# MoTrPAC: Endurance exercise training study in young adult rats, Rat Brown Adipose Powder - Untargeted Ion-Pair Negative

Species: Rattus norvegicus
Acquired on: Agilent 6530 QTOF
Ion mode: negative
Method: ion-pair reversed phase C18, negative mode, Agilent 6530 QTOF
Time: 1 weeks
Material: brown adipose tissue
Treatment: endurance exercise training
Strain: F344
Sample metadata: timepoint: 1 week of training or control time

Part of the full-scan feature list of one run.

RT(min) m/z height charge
1.04 1125.978 4.3e3 -
1.04 872.933 3.8e3 -
1.05 1034.949 1.1e4 -
1.05 952.940 9.4e3 -
1.05 870.935 7.1e3 -
1.05 1036.945 6.9e3 -
1.05 954.940 6.3e3 -
1.05 1050.930 6.2e3 -
1.05 1132.935 5.9e3 -
1.05 592.963 5.6e3 -
1.05 690.945 4.3e3 -
1.05 421.997 4.2e3 -
1.05 1038.953 3.8e3 -
1.07 601.985 7.3e3 -
1.07 1134.936 4.9e3 -
1.09 158.003 4.2e3 -
1.10 550.925 1.1e4 -
1.10 1089.902 1.0e4 -
1.10 1106.870 9.9e3 -
1.10 798.952 9.8e3 -
1.10 700.970 9.8e3 -
1.10 994.917 9.6e3 -
1.10 880.958 9.3e3 -
1.10 961.964 8.9e3 -
1.10 354.962 8.9e3 -
1.10 993.915 8.9e3 -
1.10 1123.976 8.4e3 -
1.10 158.998 7.7e3 -
1.10 1060.954 6.8e3 -
1.10 602.986 6.7e3 -
1.10 1173.912 6.6e3 -
1.10 1157.933 6.6e3 1
1.10 1196.941 6.6e3 -
1.10 1089.955 6.4e3 -
1.10 1141.954 5.8e3 -
1.10 1097.951 5.6e3 -
1.10 1146.944 5.2e3 -
1.10 1049.963 4.8e3 -
1.10 945.989 4.7e3 -
1.10 1179.954 4.7e3 -
1.10 1015.947 4.7e3 -
1.10 1105.875 4.6e3 -
1.10 830.899 4.5e3 -
1.10 783.053 4.1e3 -
1.10 504.004 4.0e3 -
1.10 536.955 3.9e3 -
1.10 999.973 3.5e3 -
1.10 1178.948 3.0e3 -
1.12 1188.933 7.5e3 -
1.12 1114.928 5.9e3 -
1.12 1130.900 4.5e3 -
1.12 1099.955 3.0e3 -
1.17 154.063 1.2e4 -
1.19 217.003 1.1e4 -
1.22 284.098 5.5e3 -
1.22 268.103 4.3e3 -
1.22 161.046 2.6e3 -
1.24 325.125 1.1e4 1
1.24 242.080 1.0e4 -
1.24 271.004 8.0e3 -
1.24 286.978 4.2e3 -
1.24 127.051 3.8e3 -
1.25 589.093 1.1e4 1
1.25 714.107 7.2e3 -
1.25 1000.227 4.9e3 -
1.25 875.210 4.7e3 -
1.25 521.034 2.5e3 -
1.25 646.048 2.2e3 -
1.27 1089.150 1.0e4 -
1.27 1124.630 6.9e3 -
1.27 1189.654 5.3e3 -
1.27 503.046 4.4e3 -
1.27 1123.257 3.9e3 -
1.27 841.120 3.6e3 -
1.27 966.133 3.6e3 -
1.27 81.954 3.3e3 -
1.27 771.062 3.0e3 -
1.27 759.150 2.7e3 -
1.29 299.103 5.1e3 -
1.29 394.104 3.6e3 -
1.30 1143.297 1.2e4 -
1.30 622.185 7.5e3 -
1.30 111.947 4.4e3 -
1.30 304.071 4.3e3 -
1.30 666.211 3.6e3 -
1.30 339.063 3.5e3 -
1.30 595.148 2.7e3 -
1.30 791.225 2.7e3 -
1.30 298.115 2.6e3 -
1.32 466.124 1.1e4 1
1.32 387.165 9.7e3 -
1.32 643.247 7.9e3 -
1.32 642.230 7.8e3 -
1.32 118.052 7.1e3 -
1.32 286.061 3.7e3 -
1.32 89.025 2.8e3 -
1.34 310.126 1.1e4 1
1.34 261.132 9.8e3 -
1.34 255.077 8.2e3 -
1.34 392.202 7.8e3 -
